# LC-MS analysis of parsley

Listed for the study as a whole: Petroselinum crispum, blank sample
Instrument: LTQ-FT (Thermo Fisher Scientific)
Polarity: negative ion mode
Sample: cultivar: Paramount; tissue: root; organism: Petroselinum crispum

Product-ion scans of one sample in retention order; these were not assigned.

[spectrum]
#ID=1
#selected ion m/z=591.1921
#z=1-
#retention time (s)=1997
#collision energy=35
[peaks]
411.313:1.00
179.165:0.47
573.273:0.47
461.252:0.38
531.251:0.23
429.362:0.12
401.238:0.10
547.280:0.10
221.129:0.09
349.183:0.09
555.134:0.06
337.267:0.06
193.122:0.04
367.056:0.04

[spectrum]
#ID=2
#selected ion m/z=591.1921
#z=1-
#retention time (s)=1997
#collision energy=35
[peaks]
411.157:1.00
573.310:0.53
179.052:0.48
412.236:0.29
531.345:0.24
349.162:0.15
401.284:0.12
574.338:0.11
337.188:0.10
429.361:0.10
174.987:0.09
235.054:0.08
221.235:0.07
547.392:0.07

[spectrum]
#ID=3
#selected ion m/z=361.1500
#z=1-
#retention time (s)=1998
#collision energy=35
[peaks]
163.085:1.00
343.243:0.30
136.940:0.20
183.181:0.14
160.996:0.14
181.019:0.12
114.930:0.12
179.081:0.12
199.118:0.12
113.050:0.11
118.893:0.11
143.012:0.10
145.054:0.09
157.058:0.08

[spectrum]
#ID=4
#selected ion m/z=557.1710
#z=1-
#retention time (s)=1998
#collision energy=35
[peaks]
513.358:1.00
395.248:0.13
511.156:0.13
349.154:0.12
377.208:0.10
376.174:0.08
527.079:0.08
539.042:0.06
374.904:0.04
273.225:0.04
497.044:0.03
437.268:0.03
537.318:0.03
431.083:0.02

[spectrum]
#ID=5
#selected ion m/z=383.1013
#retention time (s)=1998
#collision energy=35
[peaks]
120.925:1.00
221.111:0.61
323.067:0.59
203.093:0.23
220.020:0.10
293.210:0.09
243.095:0.06
291.157:0.04
341.239:0.03
337.291:0.03
287.198:0.03
365.160:0.03
321.123:0.02
352.993:0.02

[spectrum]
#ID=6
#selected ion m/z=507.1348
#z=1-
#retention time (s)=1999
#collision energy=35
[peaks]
463.136:1.00
461.218:0.93
345.355:0.74
343.069:0.54
423.181:0.50
489.368:0.45
375.291:0.33
421.251:0.29
385.369:0.25
470.938:0.19
471.860:0.18
391.308:0.17
459.307:0.17
341.250:0.14

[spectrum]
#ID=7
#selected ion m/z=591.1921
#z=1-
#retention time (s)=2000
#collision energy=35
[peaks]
411.279:1.00
573.327:0.81
179.113:0.51
531.187:0.36
412.115:0.18
532.364:0.11
574.323:0.09
220.978:0.09
349.189:0.06
401.172:0.06
523.218:0.06
235.125:0.06
555.237:0.05
367.179:0.05

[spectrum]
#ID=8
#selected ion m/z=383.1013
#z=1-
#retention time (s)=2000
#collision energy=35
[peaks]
120.845:1.00
221.123:0.48
323.240:0.38
203.050:0.21
337.266:0.04
293.278:0.03
240.913:0.03
219.973:0.02

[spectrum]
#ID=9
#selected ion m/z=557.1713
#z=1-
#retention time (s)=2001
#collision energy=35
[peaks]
513.267:1.00
539.279:0.16
349.137:0.10
376.315:0.09
457.438:0.07
273.127:0.07
395.190:0.07
497.380:0.06
452.709:0.03
511.107:0.03
381.303:0.03
375.262:0.03
495.371:0.03

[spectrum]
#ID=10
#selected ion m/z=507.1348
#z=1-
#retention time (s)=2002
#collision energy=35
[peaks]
489.247:1.00
461.280:0.80
345.282:0.67
463.165:0.52
309.234:0.41
423.113:0.37
471.402:0.28
488.246:0.24
343.205:0.23
419.031:0.20
427.360:0.12
424.198:0.11
445.327:0.09
149.089:0.09

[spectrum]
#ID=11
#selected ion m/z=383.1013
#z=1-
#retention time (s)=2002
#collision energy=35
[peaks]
120.888:1.00
220.987:0.52
203.066:0.26
323.220:0.22
293.110:0.02
337.264:0.02

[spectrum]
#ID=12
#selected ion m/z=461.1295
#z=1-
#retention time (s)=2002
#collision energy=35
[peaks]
293.049:1.00
401.159:0.39
371.070:0.26
167.004:0.17
148.961:0.14
299.201:0.13
239.127:0.10
417.207:0.10
233.097:0.09
221.115:0.08
341.273:0.07
443.350:0.05
209.096:0.05
415.033:0.05

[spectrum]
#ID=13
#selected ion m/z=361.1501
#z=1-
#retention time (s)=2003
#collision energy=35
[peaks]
163.043:1.00
343.171:0.23
137.113:0.18
118.947:0.13
178.976:0.11
112.940:0.11
180.979:0.09
199.151:0.09
114.988:0.09
155.079:0.09
143.093:0.07
183.081:0.06
160.878:0.06
317.191:0.05

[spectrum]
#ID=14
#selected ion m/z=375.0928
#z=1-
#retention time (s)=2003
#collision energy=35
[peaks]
213.042:1.00
360.394:0.61
357.217:0.45
259.171:0.39
327.269:0.36
329.158:0.31
345.198:0.26
172.887:0.22
315.279:0.21
110.910:0.19
294.256:0.17
309.212:0.15
289.064:0.14
343.116:0.14

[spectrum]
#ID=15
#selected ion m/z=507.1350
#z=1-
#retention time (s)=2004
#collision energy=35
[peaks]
489.364:1.00
461.249:0.64
345.278:0.44
463.251:0.17
433.516:0.14
401.083:0.12
471.375:0.11
427.153:0.11
327.039:0.11
373.341:0.10
257.197:0.09
423.162:0.08
487.545:0.08
476.432:0.08

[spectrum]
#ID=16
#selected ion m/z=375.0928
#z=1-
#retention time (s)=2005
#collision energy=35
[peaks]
329.154:1.00
213.058:0.89
357.172:0.58
360.107:0.46
327.265:0.36
331.222:0.33
259.136:0.24
313.255:0.20
291.093:0.18
287.314:0.18
345.369:0.18
198.164:0.17
339.289:0.17
340.259:0.17

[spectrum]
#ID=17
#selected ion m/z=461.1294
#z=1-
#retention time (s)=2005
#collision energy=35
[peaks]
293.149:1.00
401.205:0.35
371.229:0.28
166.950:0.24
233.169:0.21
417.243:0.20
299.146:0.17
443.263:0.16
209.059:0.11
149.103:0.11
239.123:0.09
252.269:0.09
275.107:0.08
177.140:0.08

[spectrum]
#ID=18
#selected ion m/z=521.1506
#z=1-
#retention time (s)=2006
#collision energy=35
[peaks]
503.219:1.00
262.839:0.38
415.413:0.37
475.201:0.36
400.653:0.34
441.131:0.33
183.085:0.33
477.113:0.32
491.236:0.25
411.155:0.19
337.163:0.16
306.129:0.15
354.983:0.12
501.128:0.12

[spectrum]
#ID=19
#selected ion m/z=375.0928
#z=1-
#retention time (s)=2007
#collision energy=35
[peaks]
213.109:1.00
357.182:0.90
360.106:0.60
331.128:0.48
168.945:0.40
345.225:0.23
256.997:0.22
171.000:0.20
173.073:0.19
259.279:0.18
327.393:0.18
255.292:0.15
315.161:0.15
198.028:0.15

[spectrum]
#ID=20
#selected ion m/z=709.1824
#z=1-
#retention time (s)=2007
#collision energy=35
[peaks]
665.320:1.00

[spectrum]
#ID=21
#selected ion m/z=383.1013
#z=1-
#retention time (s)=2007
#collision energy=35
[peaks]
120.911:1.00
222.024:0.36
122.003:0.35
221.039:0.24
203.967:0.20
324.280:0.14
203.135:0.07
366.443:0.03
241.123:0.03
268.316:0.03
339.113:0.03
323.127:0.02
340.053:0.02

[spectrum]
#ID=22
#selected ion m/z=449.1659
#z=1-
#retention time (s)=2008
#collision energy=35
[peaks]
405.189:1.00
243.030:0.75
403.265:0.58
431.297:0.44
333.140:0.38
251.122:0.24
335.196:0.21
317.167:0.17
272.054:0.13
381.368:0.13
205.194:0.12
419.167:0.09
268.957:0.08
319.320:0.08

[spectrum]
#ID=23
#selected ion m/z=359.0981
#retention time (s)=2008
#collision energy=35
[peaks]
154.981:1.00
139.960:0.20
299.188:0.15
317.096:0.10
313.094:0.09
341.270:0.05
179.028:0.03
274.800:0.02
327.116:0.02
315.127:0.02

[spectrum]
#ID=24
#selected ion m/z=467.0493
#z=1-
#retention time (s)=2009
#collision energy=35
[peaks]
423.196:1.00
381.134:0.48
449.259:0.04

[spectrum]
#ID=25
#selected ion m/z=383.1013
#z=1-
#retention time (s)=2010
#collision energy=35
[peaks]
120.898:1.00
222.151:0.32
121.973:0.30
221.125:0.19
204.099:0.10
366.334:0.06
203.029:0.05
337.297:0.03
241.011:0.03
339.867:0.02
324.243:0.02

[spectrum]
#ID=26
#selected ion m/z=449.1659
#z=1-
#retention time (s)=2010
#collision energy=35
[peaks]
243.115:1.00
405.191:0.59
403.317:0.32
431.174:0.23
333.382:0.22
205.043:0.20
385.280:0.09
381.234:0.09
361.007:0.06
316.923:0.06
152.874:0.05
287.257:0.05
315.168:0.05
242.050:0.05

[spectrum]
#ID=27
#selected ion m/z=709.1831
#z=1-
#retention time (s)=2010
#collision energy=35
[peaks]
665.372:1.00
691.323:0.02

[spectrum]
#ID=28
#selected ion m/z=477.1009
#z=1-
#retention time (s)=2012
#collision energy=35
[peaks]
138.859:1.00
337.102:0.14
431.159:0.08
433.290:0.05

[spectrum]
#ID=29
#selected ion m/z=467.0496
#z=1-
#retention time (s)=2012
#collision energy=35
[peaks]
423.124:1.00
381.242:0.46
449.118:0.04

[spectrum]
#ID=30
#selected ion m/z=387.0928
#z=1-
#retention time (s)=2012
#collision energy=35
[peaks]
341.230:1.00
225.099:0.43
207.047:0.27
343.123:0.15
180.983:0.11
369.243:0.09
370.168:0.07
183.169:0.04
249.281:0.04
241.194:0.03
351.381:0.03
343.822:0.03
165.069:0.03
367.980:0.02

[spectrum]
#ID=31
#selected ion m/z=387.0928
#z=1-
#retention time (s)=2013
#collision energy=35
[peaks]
343.205:1.00
371.212:0.08
227.070:0.03
248.797:0.03
329.179:0.02

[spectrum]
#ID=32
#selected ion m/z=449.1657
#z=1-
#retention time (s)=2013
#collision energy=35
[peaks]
243.149:1.00
405.196:0.47
205.133:0.26
431.248:0.22
402.840:0.12
361.274:0.10
381.092:0.10
403.470:0.09
335.418:0.08
343.387:0.07
440.182:0.06
333.307:0.06
387.001:0.05
372.725:0.05

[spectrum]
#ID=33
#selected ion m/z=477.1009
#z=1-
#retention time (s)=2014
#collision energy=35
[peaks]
138.924:1.00
337.236:0.14
430.982:0.07
459.419:0.05
137.937:0.03
433.135:0.02

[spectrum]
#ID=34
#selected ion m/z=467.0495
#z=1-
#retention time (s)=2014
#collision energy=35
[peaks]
423.143:1.00
381.176:0.48
449.298:0.03

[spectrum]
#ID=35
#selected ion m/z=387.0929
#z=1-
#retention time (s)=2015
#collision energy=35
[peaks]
341.205:1.00
225.076:0.51
181.010:0.15
210.007:0.12
183.051:0.12
206.958:0.12
368.968:0.11
339.383:0.07
369.913:0.06
372.063:0.06
353.799:0.05
163.145:0.04
328.236:0.04
343.196:0.03

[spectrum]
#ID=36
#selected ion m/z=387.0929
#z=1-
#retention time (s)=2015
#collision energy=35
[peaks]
343.124:1.00
371.089:0.04
227.002:0.03
345.134:0.02

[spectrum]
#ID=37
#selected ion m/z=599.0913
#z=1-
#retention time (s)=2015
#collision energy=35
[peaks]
555.185:1.00
513.193:0.40
581.326:0.03

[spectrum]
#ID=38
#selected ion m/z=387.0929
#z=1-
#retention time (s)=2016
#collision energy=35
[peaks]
341.130:1.00
225.098:0.33
180.966:0.21
343.087:0.16
162.953:0.15
207.083:0.12
369.222:0.11
360.659:0.05
205.087:0.04
353.271:0.04
183.007:0.03
267.239:0.03
125.012:0.03
297.252:0.03

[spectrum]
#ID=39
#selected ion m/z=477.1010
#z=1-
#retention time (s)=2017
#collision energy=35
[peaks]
138.968:1.00
337.243:0.12
431.344:0.12
459.219:0.07
433.236:0.05
279.306:0.03
458.236:0.03
361.243:0.02
430.742:0.02

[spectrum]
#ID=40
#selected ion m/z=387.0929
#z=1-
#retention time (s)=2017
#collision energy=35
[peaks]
343.097:1.00

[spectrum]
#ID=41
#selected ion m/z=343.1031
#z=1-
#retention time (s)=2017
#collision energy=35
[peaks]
138.954:1.00
124.011:0.30
223.076:0.28
283.099:0.18
180.939:0.16
202.953:0.15
121.000:0.09
122.933:0.06
163.092:0.05
149.044:0.05
299.277:0.03
297.042:0.02

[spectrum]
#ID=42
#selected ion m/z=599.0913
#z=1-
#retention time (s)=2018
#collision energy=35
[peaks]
555.167:1.00
513.211:0.42
581.172:0.03

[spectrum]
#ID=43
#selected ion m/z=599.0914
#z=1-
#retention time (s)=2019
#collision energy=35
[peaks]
555.190:1.00
513.228:0.41
581.290:0.03

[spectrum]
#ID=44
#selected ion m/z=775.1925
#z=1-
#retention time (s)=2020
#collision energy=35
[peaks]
343.091:1.00
731.190:0.22
713.342:0.20
741.326:0.13
321.246:0.09
467.435:0.08
576.252:0.06
756.493:0.06
569.146:0.06
386.267:0.05
523.354:0.05
757.378:0.05
382.985:0.05
325.137:0.04

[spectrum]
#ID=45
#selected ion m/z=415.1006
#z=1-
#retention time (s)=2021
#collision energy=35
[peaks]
253.137:1.00
136.930:0.60
397.162:0.24
234.962:0.19
209.058:0.07
299.162:0.03
146.973:0.03
259.130:0.02
190.989:0.02

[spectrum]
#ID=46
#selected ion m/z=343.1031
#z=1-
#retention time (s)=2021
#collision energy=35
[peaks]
139.004:1.00
223.152:0.29
123.886:0.29
203.076:0.19
283.151:0.17
180.834:0.15
121.008:0.07
122.931:0.07
148.933:0.06
163.092:0.04
325.241:0.02

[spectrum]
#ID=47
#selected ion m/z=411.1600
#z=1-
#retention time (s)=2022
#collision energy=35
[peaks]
205.129:1.00
241.028:0.49
393.333:0.03
367.247:0.03
369.148:0.02

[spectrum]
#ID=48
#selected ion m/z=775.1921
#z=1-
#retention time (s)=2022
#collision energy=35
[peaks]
343.217:1.00
757.456:0.33
386.968:0.27
741.181:0.15
569.006:0.14
456.941:0.09
385.876:0.07
729.195:0.06
713.111:0.05
391.371:0.05
686.203:0.05
478.248:0.04
411.246:0.04
677.424:0.04

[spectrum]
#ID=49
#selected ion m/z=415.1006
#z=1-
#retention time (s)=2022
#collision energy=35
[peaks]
253.088:1.00
137.003:0.58
397.120:0.25
234.997:0.17
254.093:0.13
299.003:0.05
138.053:0.05
209.120:0.04
398.249:0.04
236.062:0.02
191.104:0.02
119.068:0.02

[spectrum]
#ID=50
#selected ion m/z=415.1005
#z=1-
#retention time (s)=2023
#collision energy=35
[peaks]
253.062:1.00
137.034:0.55
397.139:0.22
235.026:0.14
209.037:0.05
299.025:0.05
191.097:0.02

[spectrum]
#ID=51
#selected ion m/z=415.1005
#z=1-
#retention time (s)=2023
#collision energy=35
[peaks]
253.080:1.00
136.972:0.56
397.158:0.23
235.030:0.17
254.062:0.15
138.065:0.07
398.141:0.06
209.112:0.06
298.963:0.05
236.031:0.02

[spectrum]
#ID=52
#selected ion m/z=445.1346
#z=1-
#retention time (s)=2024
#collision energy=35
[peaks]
427.294:1.00
385.268:0.70
269.205:0.52
174.959:0.48
160.853:0.41
383.204:0.23
157.022:0.21
409.218:0.12
327.199:0.10
202.959:0.08
399.174:0.07
255.136:0.06
237.140:0.06
223.257:0.06

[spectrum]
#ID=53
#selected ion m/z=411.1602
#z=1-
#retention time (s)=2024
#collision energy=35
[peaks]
205.053:1.00
240.956:0.69
393.128:0.08
388.459:0.05
349.333:0.04
221.223:0.04
364.877:0.03
257.128:0.03
167.004:0.03
367.262:0.02
292.905:0.02

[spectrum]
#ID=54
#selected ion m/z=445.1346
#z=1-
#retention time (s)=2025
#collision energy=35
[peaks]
427.226:1.00
385.266:0.73
161.083:0.47
269.134:0.46
175.000:0.30
383.218:0.28
156.989:0.14
409.083:0.07
372.764:0.05
354.427:0.05
251.050:0.05
327.167:0.04
143.183:0.04
309.223:0.03

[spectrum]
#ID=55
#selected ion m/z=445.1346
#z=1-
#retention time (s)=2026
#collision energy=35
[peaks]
427.214:1.00
385.180:0.59
269.091:0.54
174.890:0.47
160.925:0.35
428.244:0.22
383.241:0.21
386.314:0.17
156.968:0.16
270.169:0.10
409.305:0.09
327.282:0.08
384.274:0.08
175.910:0.05

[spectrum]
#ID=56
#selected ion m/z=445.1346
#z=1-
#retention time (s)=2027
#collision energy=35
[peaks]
427.330:1.00
385.258:0.76
269.171:0.65
174.991:0.42
160.891:0.35
383.206:0.25
401.228:0.12
327.218:0.09
365.254:0.09
157.112:0.07
322.989:0.05
409.363:0.05
337.228:0.04
172.958:0.04

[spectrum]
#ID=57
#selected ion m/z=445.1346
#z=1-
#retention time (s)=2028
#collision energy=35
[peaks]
427.308:1.00
385.100:0.75
269.129:0.61
383.228:0.36
174.959:0.35
428.337:0.25
160.954:0.24
386.246:0.18
156.952:0.18
270.186:0.14
327.122:0.12
251.000:0.09
409.271:0.07
159.134:0.04

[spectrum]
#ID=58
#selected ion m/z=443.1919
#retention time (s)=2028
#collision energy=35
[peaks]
425.144:1.00
189.058:0.59
237.153:0.55
219.085:0.36
160.972:0.32
263.093:0.19
142.951:0.18
399.184:0.17
149.019:0.17
269.148:0.15
353.141:0.13
159.140:0.12
281.201:0.11
176.207:0.11

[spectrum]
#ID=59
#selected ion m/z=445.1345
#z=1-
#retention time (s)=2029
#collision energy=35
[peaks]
427.210:1.00
269.090:0.55
175.020:0.46
385.217:0.41
428.209:0.41
161.007:0.28
386.283:0.23
383.160:0.22
156.914:0.19
270.316:0.11
327.091:0.08
159.111:0.07
384.436:0.07
369.044:0.06

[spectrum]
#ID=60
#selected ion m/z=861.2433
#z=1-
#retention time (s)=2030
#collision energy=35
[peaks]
543.253:1.00
542.225:0.24
781.418:0.07
698.538:0.07
491.204:0.06
817.474:0.05
567.581:0.04
509.028:0.04
525.363:0.03
574.666:0.03
429.368:0.03
539.966:0.03
843.914:0.03
655.213:0.03

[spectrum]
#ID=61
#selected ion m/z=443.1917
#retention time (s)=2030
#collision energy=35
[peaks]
237.261:1.00
425.210:0.74
219.233:0.68
281.141:0.58
161.101:0.48
178.897:0.43
397.101:0.32
355.089:0.32
399.193:0.22
383.159:0.22
189.181:0.21
171.165:0.21
201.189:0.20
217.027:0.17

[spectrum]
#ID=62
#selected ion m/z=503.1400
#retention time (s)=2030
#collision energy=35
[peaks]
457.199:1.00
485.227:0.13
397.034:0.10
459.057:0.10
383.338:0.08
379.090:0.08
407.308:0.07
494.269:0.06
442.979:0.05
465.161:0.05
294.930:0.04
337.039:0.04
467.446:0.04
484.461:0.04

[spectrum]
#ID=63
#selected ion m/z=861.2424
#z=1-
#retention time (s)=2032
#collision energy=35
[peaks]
543.298:1.00
542.470:0.26
573.406:0.10
541.259:0.05
509.360:0.05
572.246:0.05
461.470:0.05
544.150:0.04
645.178:0.04
402.163:0.04
833.472:0.03
765.198:0.03
609.029:0.03
667.552:0.03

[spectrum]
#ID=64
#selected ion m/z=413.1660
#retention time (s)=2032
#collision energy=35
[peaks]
367.238:1.00
221.160:0.06
207.110:0.06
369.369:0.06
243.057:0.05
323.125:0.04
395.145:0.04
375.261:0.03
251.101:0.03
295.332:0.03
341.089:0.03
241.046:0.02
235.252:0.02

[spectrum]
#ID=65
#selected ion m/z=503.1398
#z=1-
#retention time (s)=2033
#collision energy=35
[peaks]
457.266:1.00
467.193:0.11
459.281:0.08
387.029:0.05
407.456:0.04
413.229:0.04
485.232:0.03
423.043:0.03
341.007:0.03
326.987:0.03
449.161:0.02

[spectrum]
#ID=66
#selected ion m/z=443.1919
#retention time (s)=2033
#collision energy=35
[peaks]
237.182:1.00
425.234:0.74
161.055:0.60
189.103:0.49
399.290:0.43
333.108:0.38
143.018:0.35
281.225:0.33
219.167:0.30
131.026:0.29
148.807:0.28
204.896:0.27
367.333:0.24
350.873:0.21

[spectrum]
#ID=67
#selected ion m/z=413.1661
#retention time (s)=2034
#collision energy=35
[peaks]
367.266:1.00
243.041:0.05
241.041:0.04
221.080:0.03
251.218:0.03
258.966:0.03
395.334:0.03
369.252:0.02

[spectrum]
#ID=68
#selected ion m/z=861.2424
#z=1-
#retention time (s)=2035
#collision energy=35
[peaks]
543.244:1.00
524.263:0.18
843.246:0.14
491.245:0.13
553.055:0.09
525.162:0.08
573.907:0.07
757.337:0.07
772.640:0.06
728.903:0.06
522.588:0.06
508.940:0.06
415.079:0.06
445.092:0.05

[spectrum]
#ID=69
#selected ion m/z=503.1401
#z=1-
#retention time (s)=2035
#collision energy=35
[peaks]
457.240:1.00
461.309:0.19
423.101:0.12
484.683:0.12
494.185:0.12
459.277:0.11
371.996:0.10
445.381:0.10
367.154:0.08
254.901:0.08
443.270:0.07
413.225:0.06
381.257:0.06
467.153:0.06

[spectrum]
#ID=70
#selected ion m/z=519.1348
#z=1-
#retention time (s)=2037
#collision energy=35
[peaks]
357.271:1.00
475.310:0.66
501.136:0.47
220.931:0.27
473.193:0.19
181.146:0.11
175.200:0.11
451.072:0.11
343.071:0.10
437.329:0.09
482.865:0.09
195.095:0.08
439.057:0.07
359.219:0.06

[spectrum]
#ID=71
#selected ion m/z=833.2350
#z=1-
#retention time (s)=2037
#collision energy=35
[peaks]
445.198:1.00
789.323:0.32
780.792:0.17
788.309:0.08
814.494:0.06
600.270:0.05
577.680:0.05
603.461:0.04
768.927:0.04
563.389:0.03
799.159:0.03
787.322:0.03
670.214:0.03
810.921:0.02

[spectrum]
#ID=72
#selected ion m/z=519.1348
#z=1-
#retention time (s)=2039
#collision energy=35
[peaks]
475.304:1.00
357.332:0.40
461.386:0.17
501.092:0.16
473.263:0.10
445.294:0.09
356.686:0.08
433.254:0.07
181.117:0.07
275.103:0.05
211.193:0.05
339.150:0.04
195.251:0.03
429.468:0.03

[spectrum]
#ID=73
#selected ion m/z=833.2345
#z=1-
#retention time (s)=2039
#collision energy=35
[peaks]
445.303:1.00
789.607:0.30
444.430:0.21
443.431:0.14
814.597:0.10
699.501:0.09
788.972:0.08
799.503:0.07
707.844:0.05
665.557:0.04
700.265:0.04
538.215:0.03
343.287:0.03
803.807:0.03

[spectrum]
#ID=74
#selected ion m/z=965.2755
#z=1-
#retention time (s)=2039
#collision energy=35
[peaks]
475.324:1.00
487.272:0.16
903.403:0.14
687.627:0.12
519.061:0.12
946.310:0.10
920.460:0.09
433.317:0.09
501.226:0.07
445.432:0.06
947.732:0.06
518.268:0.06
826.187:0.05
837.277:0.05

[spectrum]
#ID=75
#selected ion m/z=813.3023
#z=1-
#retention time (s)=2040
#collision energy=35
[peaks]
445.253:1.00
795.740:0.75
769.381:0.37
605.481:0.30
563.727:0.26
693.251:0.20
691.367:0.18
459.034:0.17
725.286:0.16
717.305:0.16
749.291:0.14
665.271:0.13
679.532:0.12
456.171:0.11

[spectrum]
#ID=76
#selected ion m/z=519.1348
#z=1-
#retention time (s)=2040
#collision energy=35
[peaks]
476.234:1.00
502.272:0.16
358.223:0.13
357.374:0.08
500.972:0.08
195.194:0.08
431.999:0.07
446.322:0.06
477.016:0.05
177.989:0.05
339.031:0.03
430.134:0.03
250.224:0.03
429.485:0.03

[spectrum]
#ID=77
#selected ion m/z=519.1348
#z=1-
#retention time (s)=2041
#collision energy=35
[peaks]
475.274:1.00
357.254:0.26
461.373:0.10
501.262:0.09
445.341:0.08
457.102:0.04
431.389:0.03
180.803:0.02

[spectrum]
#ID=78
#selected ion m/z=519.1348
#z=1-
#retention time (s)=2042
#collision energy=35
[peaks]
476.269:1.00
358.311:0.15
475.216:0.11
444.248:0.08
457.336:0.07
484.083:0.06
357.333:0.05
474.110:0.04
339.057:0.04
344.388:0.04
460.128:0.04
196.183:0.03
502.284:0.03
195.111:0.03

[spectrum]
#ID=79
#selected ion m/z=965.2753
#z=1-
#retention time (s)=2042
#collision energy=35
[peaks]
475.360:1.00
519.080:0.66
445.313:0.48
947.086:0.47
510.860:0.25
903.611:0.24
433.308:0.23
919.217:0.16
835.518:0.15
645.358:0.15
915.630:0.15
528.316:0.13
446.542:0.11
443.351:0.08

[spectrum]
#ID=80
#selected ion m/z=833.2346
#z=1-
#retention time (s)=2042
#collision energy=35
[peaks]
445.214:1.00
789.387:0.29
793.383:0.15
815.615:0.13
719.238:0.11
443.316:0.11
771.357:0.09
673.639:0.05
655.657:0.05
787.481:0.04
447.312:0.04
726.213:0.03
415.778:0.03
747.048:0.03

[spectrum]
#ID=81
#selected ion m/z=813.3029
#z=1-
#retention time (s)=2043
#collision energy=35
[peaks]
445.307:1.00
769.592:0.27
795.442:0.23
751.590:0.22
341.338:0.15
323.150:0.14
745.926:0.11
777.577:0.09
651.305:0.09
649.451:0.08
609.479:0.08
401.210:0.08
425.076:0.07
311.014:0.07

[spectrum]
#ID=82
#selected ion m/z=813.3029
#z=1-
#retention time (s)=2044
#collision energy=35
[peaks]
445.366:1.00
795.391:0.35
794.741:0.34
757.455:0.26
665.435:0.23
727.309:0.23
444.764:0.20
567.142:0.20
543.410:0.18
452.409:0.17
611.151:0.17
424.914:0.16
535.512:0.14
683.383:0.13

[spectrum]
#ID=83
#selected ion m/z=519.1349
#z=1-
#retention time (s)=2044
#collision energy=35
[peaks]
476.306:1.00
475.215:0.25
446.475:0.12
358.197:0.12
414.060:0.08
176.819:0.07
457.335:0.06
433.755:0.06
444.444:0.05
502.067:0.05
357.140:0.04
473.958:0.04
191.220:0.04
356.277:0.04

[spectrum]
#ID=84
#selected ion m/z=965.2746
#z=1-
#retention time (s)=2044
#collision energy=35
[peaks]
475.222:1.00
469.310:0.24
888.724:0.17
914.445:0.14
433.367:0.13
920.714:0.12
518.923:0.11
445.253:0.10
816.380:0.09
343.047:0.09
582.177:0.09
593.345:0.07
520.077:0.07
712.552:0.07

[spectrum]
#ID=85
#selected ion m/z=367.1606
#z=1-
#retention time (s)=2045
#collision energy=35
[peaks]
235.039:1.00
160.993:0.10
233.082:0.02

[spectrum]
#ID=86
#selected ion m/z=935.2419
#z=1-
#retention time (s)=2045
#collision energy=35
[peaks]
489.303:1.00
917.522:0.65
899.475:0.59
849.394:0.48
488.342:0.37
415.249:0.35
653.458:0.34
501.427:0.26
805.513:0.25
904.289:0.24
439.373:0.24
915.381:0.19
623.285:0.18
499.084:0.17

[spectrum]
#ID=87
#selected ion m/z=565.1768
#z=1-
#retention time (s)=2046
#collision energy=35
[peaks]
357.197:1.00
518.687:0.03

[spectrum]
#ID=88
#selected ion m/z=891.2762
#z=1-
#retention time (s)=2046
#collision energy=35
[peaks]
445.174:1.00
446.312:0.34
873.895:0.05
703.583:0.04
566.121:0.04
624.411:0.03
610.150:0.03
806.186:0.03

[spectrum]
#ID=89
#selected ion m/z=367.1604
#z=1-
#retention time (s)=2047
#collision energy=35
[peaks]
235.088:1.00
160.940:0.09
233.068:0.03

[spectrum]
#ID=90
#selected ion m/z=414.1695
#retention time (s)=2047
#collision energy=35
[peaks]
252.164:1.00
136.002:0.49
367.270:0.43
253.175:0.26
396.234:0.22
137.047:0.21
234.159:0.12
208.144:0.08
397.274:0.07
370.175:0.05
368.342:0.04
241.105:0.03
235.186:0.03
209.145:0.02

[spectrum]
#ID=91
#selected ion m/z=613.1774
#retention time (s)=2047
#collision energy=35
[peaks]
493.224:1.00
491.960:0.56
371.064:0.24
372.133:0.22
595.212:0.20
402.203:0.17
327.257:0.14
373.270:0.14
566.324:0.12
445.388:0.11
403.058:0.11
567.103:0.09
593.989:0.07
401.187:0.07
